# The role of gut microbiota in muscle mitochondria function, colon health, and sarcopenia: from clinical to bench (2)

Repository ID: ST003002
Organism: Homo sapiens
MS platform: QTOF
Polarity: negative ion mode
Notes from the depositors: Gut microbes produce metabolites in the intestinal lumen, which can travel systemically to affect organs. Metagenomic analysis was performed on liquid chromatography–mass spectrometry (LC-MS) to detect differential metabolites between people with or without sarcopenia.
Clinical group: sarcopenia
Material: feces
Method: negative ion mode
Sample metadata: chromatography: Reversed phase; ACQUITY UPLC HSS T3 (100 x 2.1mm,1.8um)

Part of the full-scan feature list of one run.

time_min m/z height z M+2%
1.18 168.047 1.9e3 1 -
1.18 174.077 1.9e3 - -
1.20 175.025 4.5e4 1 1
1.20 157.014 2.0e4 1 -
1.20 87.045 5.0e3 - -
1.20 131.035 3.9e3 - -
1.20 186.077 2.1e3 - -
1.20 245.013 1.8e3 - -
1.20 130.088 1.9e4 1 -
1.20 142.051 2.8e3 - -
1.20 184.062 1.8e3 - -
1.23 116.018 1.8e3 - -
1.24 121.045 4.0e4 1 1
1.24 77.055 7.6e3 1 -
1.25 94.030 3.5e3 - -
1.25 102.028 2.8e3 - -
1.25 245.909 1.7e3 - -
1.25 117.020 2.8e3 - -
1.25 238.072 2.1e3 - -
1.29 254.070 2.9e4 1 4
1.44 199.805 2.0e3 - -
1.45 251.078 3.6e3 - -
1.48 180.053 7.1e3 1 -
1.49 194.050 2.5e5 1 4
1.50 269.066 4.2e3 1 -
1.55 159.066 1.7e3 - -
1.58 197.808 3.7e3 - -
1.58 195.811 3.4e3 - -
1.60 181.036 3.8e3 - -
1.61 188.093 1.6e3 - -
1.66 141.868 3.1e3 - -
1.71 387.140 2.8e3 1 -
1.72 131.035 8.3e3 1 -
1.73 87.045 6.1e3 - -
1.81 164.072 2.5e4 1 -
1.81 147.045 1.7e3 - -
1.85 175.061 2.0e3 - -
1.86 165.042 1.4e4 1 -
1.88 241.082 2.0e3 - -
1.88 173.082 1.8e3 - -
1.92 240.051 3.1e3 1 -
1.94 283.039 2.5e3 1 -
1.97 90.986 2.1e3 - -
2.05 218.103 2.3e4 1 -
2.10 372.013 1.7e3 - -
2.11 399.033 9.5e3 1 13
2.11 336.037 2.2e3 1 -
2.23 208.065 7.5e4 1 3
2.23 186.023 2.4e3 - -
2.24 142.033 4.3e3 - -
2.27 160.041 1.3e4 1 -
2.27 206.046 1.0e4 1 -
2.28 162.056 2.1e3 - -
2.28 178.051 2.0e3 - -
2.30 254.067 7.0e3 1 -
2.32 180.029 4.2e3 - -
2.32 184.062 3.4e3 - -
2.32 124.041 1.6e3 - -
2.33 195.053 1.0e5 1 -
2.33 211.047 1.9e3 - -
2.36 208.113 4.6e3 1 -
2.37 337.021 2.7e3 1 13
2.38 203.083 1.7e3 - -
2.41 145.051 2.1e4 1 -
2.41 101.061 4.3e3 - -
2.41 83.051 3.2e3 - -
2.42 131.071 2.4e3 - -
2.43 208.065 9.8e4 1 2
2.43 198.033 2.6e3 - -
2.48 450.144 5.8e3 1 -
2.48 513.140 2.1e3 1 -
2.52 258.052 1.9e3 - -
2.53 145.051 8.9e3 1 -
2.53 101.061 3.9e3 - -
2.53 144.045 2.9e3 - -
2.58 397.150 1.8e3 - -
2.59 324.022 2.5e3 - -
2.61 209.068 3.8e3 - -
2.67 267.090 1.7e3 - -
2.67 272.059 3.0e3 - -
2.69 325.007 5.4e3 1 9
2.69 157.087 4.0e3 - -
2.73 316.151 1.7e3 - -
2.77 266.103 2.8e3 - -
2.82 559.272 2.7e3 1 -
2.83 145.051 2.6e3 - -
2.85 259.118 1.8e3 1 -
2.90 369.028 3.8e3 1 -
2.91 143.865 2.1e3 - -
2.93 215.083 2.9e3 1 -
2.93 178.087 1.7e3 - -
2.94 242.049 1.7e4 1 3
3.03 183.083 6.7e4 1 1
3.03 139.092 5.5e3 1 -
3.03 343.923 2.7e3 - -
3.03 345.920 2.6e3 - -
3.04 395.134 1.6e3 1 -
3.07 501.270 1.3e4 1 4
3.07 564.265 3.3e3 1 -
3.08 229.098 8.3e3 1 -
3.08 159.066 4.7e3 - -
3.09 87.046 4.1e4 1 -
3.12 397.186 6.8e3 1 -
3.15 319.082 5.0e3 1 -
3.17 501.270 1.0e4 1 -
3.17 564.264 2.4e3 1 -
3.17 229.098 5.5e3 1 -
3.21 287.103 1.7e3 1 -
3.23 241.108 8.1e3 1 -
3.24 197.118 2.9e3 1 -
3.26 305.069 5.4e3 1 -
3.27 243.081 1.6e3 - -
3.31 217.108 3.9e3 1 -
3.31 225.067 1.5e4 1 -
3.31 181.077 4.8e3 1 -
3.31 238.072 1.9e3 - -
3.35 307.085 3.3e3 1 -
3.35 159.066 2.4e3 - -
3.36 222.080 2.2e3 - -
3.36 206.082 2.0e3 - -
3.37 377.135 5.8e3 1 -
3.37 345.107 2.1e3 - -
3.37 146.061 1.8e3 - -
3.39 219.846 3.1e3 - -
3.40 299.149 3.5e3 1 -
3.40 221.843 1.9e3 - -
3.41 362.145 2.0e3 - -
3.43 257.819 2.0e3 - -
3.44 331.118 7.0e3 1 -
3.46 287.186 1.8e3 1 -
3.46 230.140 1.7e3 - -
3.47 229.144 2.1e3 - -
3.48 247.118 6.0e3 1 -
3.51 544.244 5.5e4 1 6
3.51 642.210 2.6e3 1 18
3.51 391.096 2.1e3 1 -
3.52 243.124 1.2e4 1 -
3.54 239.092 3.3e3 1 -
3.56 229.144 2.5e3 - -
3.57 141.056 2.4e3 - -
3.58 159.067 9.8e4 1 1
3.58 115.077 2.4e4 1 -
3.58 321.904 2.2e3 - -
3.58 319.908 2.2e3 - -
3.58 283.931 1.8e3 - -
3.60 241.108 1.1e4 1 -
3.60 285.170 3.2e3 1 -
3.61 197.118 4.4e3 1 -
3.61 254.103 2.1e3 - -
3.61 305.106 4.3e3 1 -
3.62 361.140 2.2e3 1 -
3.64 489.212 2.3e3 1 -
3.64 145.087 1.9e3 - -
3.64 247.118 1.6e3 - -
3.66 243.124 1.5e4 1 -
3.67 165.056 1.7e4 1 -
3.67 321.145 7.0e3 1 -
3.67 415.103 3.9e3 1 -
3.67 357.121 2.5e3 1 -
3.67 384.141 2.3e3 1 -
3.67 259.145 2.3e3 - -
3.71 241.108 5.7e3 - -
3.71 227.129 2.0e3 - -
3.71 491.228 1.8e3 1 -
3.73 159.066 6.0e3 1 -
3.73 501.269 2.3e3 1 -
3.73 115.077 2.2e3 - -
3.76 173.082 1.2e4 1 -
3.76 327.087 3.0e3 1 -
3.79 415.102 2.3e3 1 -
3.80 255.822 1.8e3 - -
3.85 303.087 2.0e4 1 2
3.85 485.274 1.9e3 1 -
3.86 301.166 5.5e5 1 1
3.86 364.161 2.1e4 1 2
3.86 426.030 1.2e4 1 54
3.86 603.337 4.9e3 1 -
3.86 331.121 4.4e3 1 -
3.86 399.133 4.1e3 1 -
3.86 283.155 3.4e3 1 -
3.86 462.006 3.0e3 1 96
3.86 386.142 3.0e3 1 -
3.86 390.052 2.4e3 - -
3.86 415.157 2.0e3 1 -
3.89 299.150 3.5e4 1 -
3.90 615.280 1.7e3 1 -
3.90 233.093 1.7e3 - -
3.90 305.150 1.9e3 - -
3.91 285.170 4.7e3 1 -
3.93 402.155 5.0e3 1 -
3.94 165.056 1.2e5 1 1
3.94 121.066 1.3e4 1 -
3.94 119.051 4.5e3 1 -
3.94 325.897 3.1e3 - -
3.94 327.894 2.5e3 - -
3.94 106.043 2.2e3 - -
3.95 187.007 9.7e3 1 -
3.96 415.201 8.6e3 1 -
3.96 107.050 1.9e3 - -
3.97 478.197 3.2e3 1 -
